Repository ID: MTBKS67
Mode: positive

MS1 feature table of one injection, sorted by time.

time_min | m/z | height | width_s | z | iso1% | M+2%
7.84 | 380.032 | 4.0e4 | 21 | - | - | -
7.84 | 249.206 | 2.9e4 | 11 | - | - | -
7.84 | 479.079 | 1.9e4 | 20 | - | - | -
7.84 | 801.306 | 1.2e4 | 11 | - | - | -
7.87 | 381.079 | 4.3e4 | 8 | - | - | -
7.90 | 906.928 | 1.1e4 | 41 | - | - | -
7.93 | 168.065 | 1.1e4 | 21 | - | - | -
7.95 | 266.232 | 3.0e4 | 30 | - | - | -
7.98 | 810.398 | 1.3e4 | 29 | - | - | -
7.98 | 198.185 | 1.1e4 | 32 | - | - | -
7.98 | 188.018 | 6.4e3 | 14 | - | - | -
8.01 | 609.264 | 1.3e4 | 63 | - | - | -
8.01 | 157.097 | 5.1e3 | 14 | - | - | -
8.05 | 249.206 | 2.0e4 | 9 | - | - | -
8.05 | 204.086 | 1.8e4 | 43 | - | - | -
8.05 | 168.065 | 8.7e3 | 14 | - | - | -
8.08 | 801.307 | 6.1e3 | 16 | - | - | -
8.11 | 266.232 | 3.8e4 | 37 | - | - | -
8.11 | 236.184 | 2.2e4 | 22 | - | - | -
8.11 | 603.071 | 7.5e3 | 18 | - | - | -
8.13 | 159.113 | 1.2e4 | 24 | - | - | -
8.18 | 249.206 | 2.1e4 | 38 | - | - | -
8.18 | 204.086 | 1.3e4 | 19 | - | - | -
8.18 | 294.264 | 1.3e4 | 21 | - | - | -
8.21 | 380.032 | 4.2e4 | 35 | - | - | -
8.21 | 906.427 | 1.2e4 | 15 | - | - | -
8.21 | 198.185 | 9.0e3 | 10 | - | - | -
8.21 | 195.087 | 7.4e3 | 45 | - | - | -
8.21 | 557.029 | 7.3e3 | 20 | - | - | -
8.24 | 376.042 | 1.2e4 | 57 | - | - | -
8.24 | 207.159 | 7.7e3 | 17 | - | - | -
8.24 | 380.023 | 5.0e3 | 11 | - | - | -
8.28 | 495.113 | 1.6e4 | 14 | - | - | -
8.28 | 235.183 | 5.6e3 | 15 | - | - | -
8.31 | 377.041 | 3.1e4 | 34 | - | - | -
8.31 | 308.091 | 1.5e4 | 28 | - | - | -
8.31 | 224.185 | 8.6e3 | 14 | - | - | -
8.31 | 366.285 | 6.4e3 | 26 | - | - | -
8.33 | 266.233 | 2.6e4 | 11 | - | - | -
8.36 | 210.060 | 2.2e4 | 8 | - | - | -
8.36 | 236.184 | 1.9e4 | 14 | - | - | -
8.36 | 382.029 | 6.8e3 | 41 | - | - | -
8.36 | 394.312 | 6.7e3 | 16 | - | - | -
8.36 | 499.024 | 4.2e3 | 10 | - | - | -
8.39 | 810.434 | 5.7e3 | 25 | - | - | -
8.44 | 495.114 | 1.9e4 | 40 | - | - | -
8.44 | 811.917 | 1.6e4 | 39 | - | - | -
8.47 | 603.072 | 5.7e3 | 11 | - | - | -
8.52 | 381.079 | 2.0e4 | 16 | - | - | -
8.52 | 308.091 | 1.9e4 | 9 | - | - | -
8.52 | 236.184 | 1.4e4 | 9 | - | - | -
8.52 | 810.398 | 1.2e4 | 15 | 2 | 91 | -
8.52 | 294.264 | 1.2e4 | 18 | - | - | -
8.54 | 460.202 | 1.0e4 | 19 | - | - | -
8.57 | 159.113 | 1.5e4 | 19 | - | - | -
8.57 | 360.142 | 5.8e3 | 16 | - | - | -
8.60 | 1139.650 | 9.3e3 | 40 | - | - | -
8.63 | 1119.723 | 1.4e4 | 115 | - | - | -
8.63 | 224.185 | 8.2e3 | 11 | - | - | -
8.63 | 810.934 | 7.9e3 | 25 | - | - | -
8.66 | 266.232 | 4.2e4 | 32 | 1 | 14 | -
8.66 | 143.118 | 8.2e3 | 28 | - | - | -
8.69 | 236.184 | 1.8e4 | 17 | - | - | -
8.69 | 204.086 | 1.4e4 | 23 | - | - | -
8.69 | 394.327 | 9.4e3 | 29 | - | - | -
8.69 | 188.019 | 8.2e3 | 37 | - | - | -
8.73 | 308.091 | 2.7e4 | 23 | - | - | -
8.73 | 391.284 | 1.4e4 | 46 | - | - | -
8.79 | 380.032 | 3.9e4 | 30 | - | - | -
8.79 | 381.079 | 1.8e4 | 31 | - | - | -
8.79 | 294.264 | 1.4e4 | 32 | - | - | -
8.79 | 195.087 | 5.0e3 | 14 | - | - | -
8.82 | 493.116 | 2.0e4 | 113 | - | - | -
8.82 | 224.185 | 9.7e3 | 9 | - | - | -
8.86 | 266.228 | 4.6e3 | 22 | - | - | -
8.88 | 377.041 | 2.8e4 | 35 | - | - | -
8.88 | 249.206 | 1.9e4 | 37 | - | - | -
8.88 | 609.262 | 1.2e4 | 103 | - | - | -
8.91 | 210.061 | 1.7e4 | 19 | - | - | -
8.91 | 204.086 | 1.0e4 | 12 | - | - | -
8.96 | 359.750 | 9.2e3 | 16 | - | - | -
8.99 | 198.185 | 1.3e4 | 37 | - | - | -
8.99 | 304.640 | 6.1e3 | 32 | - | - | -
8.99 | 287.162 | 6.0e3 | 12 | - | - | -
8.99 | 378.043 | 4.6e3 | 21 | - | - | -
9.02 | 236.184 | 1.7e4 | 13 | - | - | -
9.02 | 381.035 | 8.1e3 | 42 | - | - | -
9.05 | 224.185 | 1.2e4 | 47 | - | - | -
9.05 | 204.086 | 9.7e3 | 35 | - | - | -
9.11 | 539.624 | 1.1e4 | 30 | - | - | -
9.11 | 218.066 | 9.6e3 | 25 | - | - | -
9.11 | 269.812 | 9.1e3 | 25 | - | - | -
9.11 | 188.019 | 6.4e3 | 21 | - | - | -
9.14 | 324.207 | 8.5e3 | 22 | - | - | -
9.21 | 394.334 | 7.9e3 | 21 | - | - | -
9.21 | 810.432 | 6.7e3 | 14 | - | - | -
9.24 | 377.041 | 2.7e4 | 27 | 1 | 14 | 75
9.24 | 177.039 | 8.5e3 | 27 | - | - | -
9.24 | 380.023 | 4.0e3 | 17 | - | - | -
9.27 | 249.206 | 1.8e4 | 7 | - | - | -
